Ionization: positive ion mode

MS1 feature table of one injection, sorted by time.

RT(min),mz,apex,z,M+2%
4.88,327.070,5.6e1,-,-
4.88,176.045,5.5e1,-,-
4.88,1061.123,5.2e1,1,-
4.88,559.080,4.6e1,-,-
4.88,776.063,4.2e1,-,-
4.88,1044.184,4.2e1,-,-
4.88,439.999,3.9e1,-,-
4.88,147.045,3.7e1,-,-
4.88,809.297,3.5e1,-,-
4.89,547.129,5.1e1,-,-
4.89,391.057,5.1e1,-,-
4.90,365.040,1.3e2,-,-
4.90,394.004,8.4e1,-,-
4.90,351.010,7.6e1,-,-
4.90,825.297,4.0e1,-,-
4.91,158.001,8.4e1,-,-
4.91,469.170,8.3e1,-,-
4.94,251.185,6.4e1,-,-
4.95,229.977,7.0e1,-,-
4.95,732.089,4.9e1,-,-
4.95,765.271,4.6e1,-,-
4.95,1129.053,3.9e1,1,-
4.96,363.066,1.5e2,1,-
4.96,365.038,1.5e2,1,-
4.96,1045.170,1.4e2,-,-
4.96,339.067,1.2e2,-,-
4.96,739.073,8.7e1,1,14
4.96,393.994,8.5e1,-,-
4.96,1076.143,8.0e1,-,-
4.96,207.417,7.9e1,-,-
4.96,733.070,7.8e1,-,-
4.96,738.068,7.0e1,-,-
4.96,327.070,6.2e1,-,-
4.96,386.136,5.0e1,-,-
4.96,1128.031,3.8e1,-,-
4.96,372.126,9.9e1,-,-
4.96,704.121,5.1e1,-,-
4.96,326.062,3.9e1,-,-
5.00,1184.275,3.7e1,-,-
5.01,186.958,8.2e1,-,-
5.03,154.993,3.9e1,-,-
5.04,154.988,4.2e1,-,-
5.05,341.132,7.7e1,-,-
5.05,538.218,5.2e1,-,-
5.05,191.034,4.5e1,-,-
5.06,102.015,5.2e1,-,-
5.07,182.191,1.1e2,-,-
5.07,128.953,6.8e1,-,-
5.09,445.167,3.5e1,-,-
5.10,335.056,8.4e1,-,-
5.10,463.169,5.0e1,1,-
5.11,559.193,5.4e1,-,-
5.11,612.095,4.2e1,-,-
5.11,541.177,4.0e1,-,-
5.12,191.143,3.9e1,-,-
5.15,158.004,1.2e2,-,-
5.18,237.111,8.2e1,-,-
5.19,222.099,6.7e1,-,-
5.21,111.982,3.5e1,-,-
5.22,647.113,6.1e1,-,-
5.23,263.972,3.5e1,-,-
5.25,149.047,5.8e1,-,-
5.25,492.210,3.8e1,-,-
5.26,102.016,3.9e1,-,-
5.27,154.993,3.9e1,-,-
5.29,481.183,4.6e1,-,-
5.30,747.296,6.5e1,-,-
5.31,335.059,5.2e1,-,-
5.32,237.113,8.2e1,-,-
5.34,154.986,5.0e1,-,-
5.34,823.315,4.6e1,-,-
5.34,839.308,7.4e1,1,-
5.34,130.009,7.0e1,-,-
5.35,102.013,4.2e1,-,-
5.37,154.990,5.3e1,-,-
5.41,207.064,1.5e2,1,-
5.41,624.209,1.2e2,-,-
5.41,141.960,9.5e1,-,-
5.42,610.198,1.1e2,1,-
5.42,692.093,6.6e1,-,-
5.42,1207.314,5.7e1,-,-
5.42,615.152,5.3e1,1,-
5.42,1223.281,4.2e1,-,-
5.42,631.128,4.2e1,-,-
5.42,1205.351,3.9e1,-,-
5.43,593.164,1.1e2,-,-
5.43,638.227,5.5e1,1,-
5.43,693.080,4.4e1,-,-
5.43,557.158,4.3e1,-,-
5.45,154.995,3.6e1,-,-
5.45,158.005,1.2e2,-,-
5.49,154.988,5.7e1,-,-
5.50,647.100,3.7e1,-,-
5.51,186.960,8.1e1,-,-
5.70,202.127,6.5e1,-,-
5.71,207.157,4.7e1,-,-
5.73,207.065,1.1e2,-,-
5.73,647.094,5.1e1,1,-
5.73,335.059,3.8e1,-,-
5.74,592.167,1.2e2,1,-
